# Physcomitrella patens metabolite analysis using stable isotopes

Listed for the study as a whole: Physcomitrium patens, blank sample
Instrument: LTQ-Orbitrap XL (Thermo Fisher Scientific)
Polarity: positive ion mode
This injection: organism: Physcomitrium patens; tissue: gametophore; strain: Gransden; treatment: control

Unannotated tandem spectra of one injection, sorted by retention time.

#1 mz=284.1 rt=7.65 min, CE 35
mass 266.6 | ab 57; mass 105.0 | ab 100; mass 87.1 | ab 23.

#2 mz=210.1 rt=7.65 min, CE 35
mass 192.9 | ab 100; mass 174.9 | ab 7.

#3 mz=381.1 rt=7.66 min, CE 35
mass 363.0 | ab 100; mass 344.9 | ab 9; mass 337.1 | ab 6; mass 319.0 | ab 8; mass 275.0 | ab 10; mass 219.1 | ab 10; mass 201.1 | ab 8.

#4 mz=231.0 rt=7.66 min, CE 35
mass 214.2 | ab 14; mass 213.1 | ab 37; mass 212.2 | ab 19; mass 187.2 | ab 39; mass 186.1 | ab 100; mass 185.0 | ab 44; mass 184.1 | ab 17; mass 169.1 | ab 16; mass 143.2 | ab 18; mass 142.1 | ab 16.

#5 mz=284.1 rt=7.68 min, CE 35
mass 266.5 | ab 61; mass 105.0 | ab 100; mass 87.0 | ab 21.

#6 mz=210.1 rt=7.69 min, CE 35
mass 192.9 | ab 100; mass 175.0 | ab 7.

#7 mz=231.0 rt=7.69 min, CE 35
mass 214.1 | ab 27; mass 213.1 | ab 55; mass 203.0 | ab 21; mass 187.2 | ab 63; mass 186.1 | ab 100; mass 185.0 | ab 73; mass 169.1 | ab 29; mass 143.1 | ab 48; mass 142.1 | ab 28; mass 130.0 | ab 33.

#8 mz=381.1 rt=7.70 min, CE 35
mass 362.9 | ab 100; mass 345.1 | ab 10; mass 337.0 | ab 5; mass 319.0 | ab 8; mass 275.1 | ab 7; mass 219.1 | ab 7; mass 201.0 | ab 7.

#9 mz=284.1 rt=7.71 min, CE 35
mass 266.7 | ab 52; mass 265.8 | ab 6; mass 105.1 | ab 100; mass 87.1 | ab 21.

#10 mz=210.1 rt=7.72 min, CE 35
mass 192.8 | ab 100; mass 175.0 | ab 6.

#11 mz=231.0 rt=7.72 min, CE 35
mass 213.1 | ab 38; mass 212.3 | ab 20; mass 203.2 | ab 15; mass 187.1 | ab 48; mass 186.1 | ab 100; mass 185.0 | ab 53; mass 184.1 | ab 27; mass 159.0 | ab 16; mass 143.2 | ab 31; mass 142.1 | ab 24.

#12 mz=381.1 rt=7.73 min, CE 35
mass 363.0 | ab 100; mass 345.0 | ab 11; mass 337.1 | ab 5; mass 319.0 | ab 7; mass 275.1 | ab 9; mass 219.2 | ab 7; mass 201.0 | ab 5.

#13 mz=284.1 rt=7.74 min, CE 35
mass 266.7 | ab 50; mass 265.9 | ab 4; mass 265.2 | ab 6; mass 105.0 | ab 100; mass 87.0 | ab 20.

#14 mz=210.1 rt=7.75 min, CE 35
mass 192.9 | ab 100; mass 175.0 | ab 7.

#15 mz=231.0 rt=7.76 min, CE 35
mass 214.2 | ab 20; mass 213.1 | ab 60; mass 212.0 | ab 18; mass 187.1 | ab 47; mass 186.2 | ab 100; mass 185.0 | ab 56; mass 169.0 | ab 20; mass 143.1 | ab 38; mass 142.1 | ab 20; mass 130.1 | ab 23.

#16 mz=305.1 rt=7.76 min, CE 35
mass 287.1 | ab 100; mass 286.2 | ab 57; mass 277.0 | ab 18; mass 261.0 | ab 13; mass 259.2 | ab 15; mass 243.1 | ab 8; mass 217.0 | ab 10; mass 185.2 | ab 9; mass 175.2 | ab 8; mass 172.2 | ab 7.

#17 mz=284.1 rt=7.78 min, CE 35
mass 266.6 | ab 53; mass 265.3 | ab 6; mass 105.0 | ab 100; mass 87.0 | ab 21.

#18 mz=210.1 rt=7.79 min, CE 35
mass 193.0 | ab 100; mass 175.0 | ab 6.

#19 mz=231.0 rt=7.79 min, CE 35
mass 214.1 | ab 16; mass 213.1 | ab 46; mass 187.2 | ab 42; mass 186.1 | ab 100; mass 185.2 | ab 58; mass 184.4 | ab 21; mass 169.0 | ab 20; mass 143.1 | ab 25; mass 142.1 | ab 15; mass 130.1 | ab 17.

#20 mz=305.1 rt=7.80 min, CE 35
mass 288.1 | ab 9; mass 287.1 | ab 100; mass 286.2 | ab 83; mass 277.0 | ab 18; mass 261.0 | ab 15; mass 259.2 | ab 8; mass 233.1 | ab 14; mass 175.1 | ab 10; mass 172.1 | ab 7; mass 171.1 | ab 7.

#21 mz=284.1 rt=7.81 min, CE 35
mass 266.6 | ab 58; mass 265.3 | ab 4; mass 105.0 | ab 100; mass 87.0 | ab 22.

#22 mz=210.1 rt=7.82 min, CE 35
mass 192.9 | ab 100; mass 175.0 | ab 6.

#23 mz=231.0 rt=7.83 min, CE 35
mass 213.1 | ab 52; mass 212.2 | ab 19; mass 187.1 | ab 47; mass 186.1 | ab 100; mass 185.0 | ab 70; mass 184.3 | ab 17; mass 169.1 | ab 17; mass 143.2 | ab 19; mass 130.0 | ab 20; mass 102.1 | ab 22.

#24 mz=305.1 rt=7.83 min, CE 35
mass 288.0 | ab 6; mass 287.0 | ab 100; mass 286.1 | ab 36; mass 277.0 | ab 9; mass 268.9 | ab 5; mass 260.9 | ab 11; mass 259.1 | ab 13; mass 245.2 | ab 6; mass 232.9 | ab 7; mass 185.0 | ab 6.

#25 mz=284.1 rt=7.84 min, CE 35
mass 266.7 | ab 46; mass 266.1 | ab 10; mass 265.3 | ab 5; mass 105.0 | ab 100; mass 87.0 | ab 20.

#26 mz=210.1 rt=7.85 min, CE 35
mass 192.9 | ab 100; mass 175.0 | ab 7.

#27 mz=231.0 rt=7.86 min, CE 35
mass 214.1 | ab 20; mass 213.1 | ab 53; mass 212.2 | ab 27; mass 187.2 | ab 48; mass 186.2 | ab 100; mass 185.0 | ab 49; mass 184.3 | ab 20; mass 169.0 | ab 23; mass 143.2 | ab 24; mass 130.1 | ab 30.

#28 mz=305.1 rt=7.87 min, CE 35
mass 287.1 | ab 100; mass 286.2 | ab 63; mass 277.1 | ab 21; mass 274.9 | ab 6; mass 261.0 | ab 12; mass 259.3 | ab 17; mass 245.1 | ab 5; mass 233.0 | ab 14; mass 185.1 | ab 5; mass 146.9 | ab 6.

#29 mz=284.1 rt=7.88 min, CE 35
mass 266.8 | ab 48; mass 266.1 | ab 5; mass 265.5 | ab 7; mass 105.0 | ab 100; mass 87.0 | ab 21.

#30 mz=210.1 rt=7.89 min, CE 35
mass 192.9 | ab 100; mass 174.9 | ab 7.

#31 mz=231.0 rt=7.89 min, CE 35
mass 214.1 | ab 16; mass 213.1 | ab 60; mass 212.0 | ab 16; mass 187.1 | ab 51; mass 186.2 | ab 100; mass 185.0 | ab 76; mass 143.1 | ab 37; mass 130.1 | ab 36; mass 127.1 | ab 16; mass 102.0 | ab 27.

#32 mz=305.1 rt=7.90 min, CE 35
mass 287.2 | ab 100; mass 286.3 | ab 76; mass 277.2 | ab 20; mass 276.6 | ab 6; mass 261.1 | ab 21; mass 258.8 | ab 8; mass 233.1 | ab 9; mass 189.3 | ab 7; mass 186.8 | ab 6; mass 185.1 | ab 6.

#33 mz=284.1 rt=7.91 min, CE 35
mass 266.7 | ab 51; mass 265.7 | ab 11; mass 105.0 | ab 100; mass 87.0 | ab 23.

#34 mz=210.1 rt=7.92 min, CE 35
mass 192.9 | ab 100; mass 175.0 | ab 7.

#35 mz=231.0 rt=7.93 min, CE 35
mass 214.2 | ab 19; mass 213.1 | ab 32; mass 212.0 | ab 20; mass 187.2 | ab 39; mass 186.1 | ab 100; mass 185.0 | ab 52; mass 184.1 | ab 27; mass 143.2 | ab 17; mass 130.1 | ab 32; mass 102.1 | ab 20.

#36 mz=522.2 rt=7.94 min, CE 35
mass 504.5 | ab 100; mass 503.3 | ab 10; mass 486.5 | ab 40; mass 424.1 | ab 4; mass 342.8 | ab 82; mass 342.0 | ab 15; mass 325.1 | ab 42; mass 324.2 | ab 5.

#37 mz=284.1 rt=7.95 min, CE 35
mass 266.6 | ab 55; mass 265.3 | ab 6; mass 105.0 | ab 100; mass 87.0 | ab 21.

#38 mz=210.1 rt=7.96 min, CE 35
mass 192.9 | ab 100; mass 174.9 | ab 6; mass 126.2 | ab 4.

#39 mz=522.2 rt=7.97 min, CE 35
mass 504.7 | ab 100; mass 503.5 | ab 20; mass 486.8 | ab 31; mass 486.0 | ab 15; mass 342.8 | ab 83; mass 342.1 | ab 21; mass 325.1 | ab 39; mass 324.4 | ab 12.

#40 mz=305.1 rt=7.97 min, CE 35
mass 288.0 | ab 10; mass 287.1 | ab 100; mass 286.3 | ab 72; mass 277.1 | ab 20; mass 269.2 | ab 8; mass 261.1 | ab 21; mass 259.3 | ab 9; mass 233.1 | ab 12; mass 189.1 | ab 8; mass 171.2 | ab 9.

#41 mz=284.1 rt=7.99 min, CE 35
mass 266.6 | ab 48; mass 265.5 | ab 8; mass 105.0 | ab 100; mass 87.1 | ab 21.

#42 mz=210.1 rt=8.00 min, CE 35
mass 192.9 | ab 100; mass 175.0 | ab 6; mass 126.2 | ab 4.

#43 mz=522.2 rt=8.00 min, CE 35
mass 504.8 | ab 69; mass 504.1 | ab 58; mass 502.8 | ab 9; mass 487.2 | ab 12; mass 486.6 | ab 30; mass 485.8 | ab 11; mass 342.9 | ab 100; mass 342.1 | ab 10; mass 341.5 | ab 10; mass 325.0 | ab 66.

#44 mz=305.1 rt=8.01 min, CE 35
mass 287.9 | ab 8; mass 287.0 | ab 100; mass 286.2 | ab 43; mass 277.0 | ab 18; mass 269.2 | ab 4; mass 261.0 | ab 13; mass 259.1 | ab 15; mass 233.1 | ab 15; mass 187.1 | ab 5; mass 175.2 | ab 5.

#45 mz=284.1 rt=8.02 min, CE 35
mass 266.7 | ab 53; mass 265.4 | ab 8; mass 105.0 | ab 100; mass 87.0 | ab 19.

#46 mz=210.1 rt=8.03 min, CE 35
mass 192.9 | ab 100; mass 175.0 | ab 7; mass 126.1 | ab 5.

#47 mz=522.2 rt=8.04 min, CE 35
mass 504.7 | ab 90; mass 503.9 | ab 24; mass 486.8 | ab 42; mass 486.1 | ab 14; mass 478.3 | ab 4; mass 468.8 | ab 4; mass 342.7 | ab 100; mass 341.0 | ab 4; mass 325.0 | ab 52; mass 324.4 | ab 6.

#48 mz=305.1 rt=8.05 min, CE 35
mass 288.0 | ab 12; mass 287.1 | ab 100; mass 286.1 | ab 34; mass 277.0 | ab 21; mass 261.2 | ab 11; mass 260.4 | ab 9; mass 259.0 | ab 23; mass 233.1 | ab 10; mass 215.3 | ab 7; mass 187.2 | ab 6.

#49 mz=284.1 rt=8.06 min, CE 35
mass 266.6 | ab 57; mass 265.3 | ab 7; mass 105.1 | ab 100; mass 87.1 | ab 20.

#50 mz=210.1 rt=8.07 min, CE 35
mass 192.9 | ab 100; mass 175.1 | ab 7; mass 126.1 | ab 6.

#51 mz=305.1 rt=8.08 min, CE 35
mass 288.1 | ab 17; mass 287.1 | ab 100; mass 286.4 | ab 92; mass 276.9 | ab 45; mass 261.1 | ab 38; mass 259.3 | ab 16; mass 233.0 | ab 23; mass 206.8 | ab 8; mass 189.0 | ab 8; mass 185.2 | ab 8.

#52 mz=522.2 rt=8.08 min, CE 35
mass 504.6 | ab 83; mass 503.4 | ab 20; mass 486.7 | ab 42; mass 424.4 | ab 5; mass 342.9 | ab 100; mass 342.0 | ab 18; mass 325.0 | ab 45.

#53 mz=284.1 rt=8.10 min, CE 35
mass 266.6 | ab 52; mass 265.3 | ab 7; mass 105.0 | ab 100; mass 87.0 | ab 20.

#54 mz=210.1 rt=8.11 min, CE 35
mass 192.9 | ab 100; mass 174.9 | ab 6; mass 126.1 | ab 7.

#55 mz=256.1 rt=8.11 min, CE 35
mass 124.0 | ab 100.

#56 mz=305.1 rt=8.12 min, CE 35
mass 295.6 | ab 8; mass 287.1 | ab 100; mass 286.3 | ab 54; mass 276.9 | ab 36; mass 269.2 | ab 6; mass 261.2 | ab 25; mass 259.0 | ab 18; mass 232.9 | ab 19; mass 207.1 | ab 7; mass 185.1 | ab 8.

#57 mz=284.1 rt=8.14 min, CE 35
mass 266.8 | ab 43; mass 266.0 | ab 15; mass 265.1 | ab 4; mass 105.0 | ab 100; mass 87.0 | ab 21.

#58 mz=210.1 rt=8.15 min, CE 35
mass 192.9 | ab 100; mass 174.9 | ab 6; mass 126.1 | ab 7.

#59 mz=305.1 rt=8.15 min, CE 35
mass 295.4 | ab 5; mass 287.1 | ab 100; mass 286.4 | ab 44; mass 277.0 | ab 29; mass 261.1 | ab 19; mass 259.0 | ab 6; mass 241.3 | ab 5; mass 233.0 | ab 16; mass 207.0 | ab 5; mass 175.0 | ab 4.

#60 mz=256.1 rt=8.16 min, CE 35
mass 124.0 | ab 100.

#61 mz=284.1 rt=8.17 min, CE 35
mass 266.6 | ab 51; mass 265.4 | ab 8; mass 105.0 | ab 100; mass 87.0 | ab 19.

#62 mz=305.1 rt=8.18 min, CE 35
mass 295.9 | ab 5; mass 288.0 | ab 4; mass 287.1 | ab 100; mass 286.4 | ab 44; mass 276.9 | ab 43; mass 261.0 | ab 20; mass 259.3 | ab 10; mass 233.0 | ab 18; mass 189.3 | ab 4; mass 114.0 | ab 5.

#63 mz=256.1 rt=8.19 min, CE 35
mass 124.1 | ab 100.

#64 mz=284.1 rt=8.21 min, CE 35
mass 266.6 | ab 57; mass 265.1 | ab 6; mass 105.0 | ab 100; mass 87.0 | ab 22.

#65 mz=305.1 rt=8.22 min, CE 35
mass 287.0 | ab 100; mass 286.4 | ab 49; mass 276.9 | ab 40; mass 261.0 | ab 27; mass 259.0 | ab 13; mass 244.8 | ab 6; mass 233.0 | ab 15; mass 215.2 | ab 5; mass 114.1 | ab 5.

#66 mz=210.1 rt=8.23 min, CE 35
mass 192.9 | ab 100; mass 175.0 | ab 7; mass 126.1 | ab 8.

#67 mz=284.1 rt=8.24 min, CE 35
mass 266.6 | ab 55; mass 105.0 | ab 100; mass 87.0 | ab 22.

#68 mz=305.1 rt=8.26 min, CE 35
mass 287.2 | ab 100; mass 286.4 | ab 52; mass 277.0 | ab 45; mass 269.1 | ab 9; mass 261.0 | ab 36; mass 259.1 | ab 10; mass 245.3 | ab 5; mass 233.0 | ab 23; mass 189.2 | ab 4; mass 114.1 | ab 7.

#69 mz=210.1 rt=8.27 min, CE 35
mass 192.9 | ab 100; mass 175.0 | ab 6; mass 126.1 | ab 10.

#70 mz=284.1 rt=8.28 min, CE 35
mass 266.7 | ab 43; mass 266.1 | ab 9; mass 265.3 | ab 6; mass 105.0 | ab 100; mass 87.0 | ab 21.

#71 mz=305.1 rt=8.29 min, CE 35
mass 286.8 | ab 100; mass 277.0 | ab 23; mass 261.1 | ab 15; mass 260.5 | ab 6; mass 259.2 | ab 9; mass 232.9 | ab 15; mass 185.1 | ab 4.

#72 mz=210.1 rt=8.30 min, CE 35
mass 192.9 | ab 100; mass 175.0 | ab 7; mass 126.0 | ab 10.

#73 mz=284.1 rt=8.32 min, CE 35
mass 266.6 | ab 53; mass 105.0 | ab 100; mass 87.0 | ab 22.

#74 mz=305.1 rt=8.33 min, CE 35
mass 288.1 | ab 5; mass 287.0 | ab 100; mass 286.4 | ab 54; mass 277.1 | ab 42; mass 260.9 | ab 29; mass 259.1 | ab 11; mass 258.5 | ab 4; mass 233.0 | ab 24; mass 207.0 | ab 5.

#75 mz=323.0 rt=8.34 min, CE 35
mass 304.9 | ab 84; mass 286.9 | ab 32; mass 279.0 | ab 9; mass 276.9 | ab 40; mass 261.0 | ab 100; mass 232.9 | ab 39.

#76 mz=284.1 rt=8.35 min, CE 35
mass 266.7 | ab 52; mass 265.7 | ab 5; mass 264.9 | ab 5; mass 105.0 | ab 100; mass 87.0 | ab 20.

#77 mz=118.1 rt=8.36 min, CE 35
mass 72.0 | ab 100.

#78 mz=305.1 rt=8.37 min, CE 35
mass 288.3 | ab 5; mass 287.0 | ab 100; mass 286.3 | ab 26; mass 277.1 | ab 39; mass 261.0 | ab 25; mass 259.1 | ab 7; mass 242.9 | ab 5; mass 232.9 | ab 24; mass 175.0 | ab 5.

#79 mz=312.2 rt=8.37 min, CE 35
mass 294.0 | ab 4; mass 284.1 | ab 5; mass 253.3 | ab 27; mass 252.2 | ab 100; mass 224.2 | ab 9; mass 197.2 | ab 9; mass 196.1 | ab 57.

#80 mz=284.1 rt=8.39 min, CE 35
mass 266.8 | ab 44; mass 266.2 | ab 6; mass 265.5 | ab 10; mass 105.0 | ab 100; mass 87.0 | ab 21.

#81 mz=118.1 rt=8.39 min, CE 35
mass 72.1 | ab 100.

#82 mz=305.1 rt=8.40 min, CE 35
mass 288.2 | ab 4; mass 287.0 | ab 100; mass 286.3 | ab 31; mass 277.0 | ab 35; mass 261.0 | ab 17; mass 259.2 | ab 8; mass 234.8 | ab 4; mass 233.0 | ab 22; mass 215.1 | ab 6; mass 189.1 | ab 4.

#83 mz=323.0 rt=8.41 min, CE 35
mass 304.9 | ab 84; mass 286.9 | ab 31; mass 279.0 | ab 9; mass 277.0 | ab 44; mass 261.0 | ab 100; mass 232.9 | ab 38.

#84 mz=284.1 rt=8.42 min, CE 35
mass 266.7 | ab 44; mass 265.9 | ab 6; mass 265.2 | ab 5; mass 105.0 | ab 100; mass 87.1 | ab 20.

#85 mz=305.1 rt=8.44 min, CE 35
mass 287.0 | ab 100; mass 286.3 | ab 40; mass 277.0 | ab 45; mass 261.0 | ab 32; mass 259.3 | ab 6; mass 233.0 | ab 21.

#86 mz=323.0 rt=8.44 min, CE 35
mass 304.9 | ab 80; mass 286.9 | ab 32; mass 279.0 | ab 7; mass 277.0 | ab 39; mass 261.0 | ab 100; mass 233.0 | ab 38.

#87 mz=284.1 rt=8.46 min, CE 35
mass 266.7 | ab 48; mass 265.4 | ab 7; mass 105.0 | ab 100; mass 87.0 | ab 20.

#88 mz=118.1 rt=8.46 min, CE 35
mass 72.1 | ab 100.

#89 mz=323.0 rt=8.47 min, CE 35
mass 305.0 | ab 81; mass 304.3 | ab 7; mass 287.0 | ab 33; mass 279.1 | ab 9; mass 278.2 | ab 4; mass 276.9 | ab 39; mass 261.0 | ab 100; mass 233.0 | ab 42.

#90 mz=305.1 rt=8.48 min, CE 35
mass 287.0 | ab 100; mass 286.3 | ab 30; mass 277.0 | ab 37; mass 260.9 | ab 25; mass 259.0 | ab 7; mass 243.1 | ab 5; mass 241.2 | ab 6; mass 233.0 | ab 21; mass 206.9 | ab 7.

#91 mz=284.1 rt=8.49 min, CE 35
mass 266.6 | ab 59; mass 265.3 | ab 4; mass 105.0 | ab 100; mass 87.0 | ab 21.

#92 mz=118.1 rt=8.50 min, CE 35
mass 72.0 | ab 100.

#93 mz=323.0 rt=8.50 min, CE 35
mass 304.9 | ab 90; mass 286.9 | ab 31; mass 279.0 | ab 11; mass 277.0 | ab 39; mass 261.0 | ab 100; mass 233.0 | ab 40.

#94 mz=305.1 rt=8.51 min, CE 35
mass 287.0 | ab 100; mass 286.2 | ab 19; mass 277.0 | ab 28; mass 260.9 | ab 25; mass 259.1 | ab 8; mass 242.9 | ab 6; mass 241.2 | ab 6; mass 233.0 | ab 15.

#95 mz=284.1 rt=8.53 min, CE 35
mass 266.7 | ab 50; mass 265.4 | ab 6; mass 105.0 | ab 100; mass 87.0 | ab 21.

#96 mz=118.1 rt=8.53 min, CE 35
mass 72.1 | ab 100.

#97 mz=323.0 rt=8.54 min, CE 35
mass 304.9 | ab 85; mass 286.9 | ab 29; mass 279.0 | ab 8; mass 276.9 | ab 38; mass 261.0 | ab 100; mass 232.9 | ab 38.

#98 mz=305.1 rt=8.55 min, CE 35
mass 287.1 | ab 100; mass 286.4 | ab 35; mass 277.0 | ab 41; mass 261.1 | ab 27; mass 260.4 | ab 6; mass 259.2 | ab 10; mass 241.2 | ab 8; mass 233.0 | ab 22; mass 206.9 | ab 5.

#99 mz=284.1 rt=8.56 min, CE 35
mass 266.6 | ab 49; mass 265.1 | ab 6; mass 105.0 | ab 100; mass 87.0 | ab 21.

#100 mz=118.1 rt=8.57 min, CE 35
mass 72.1 | ab 100.
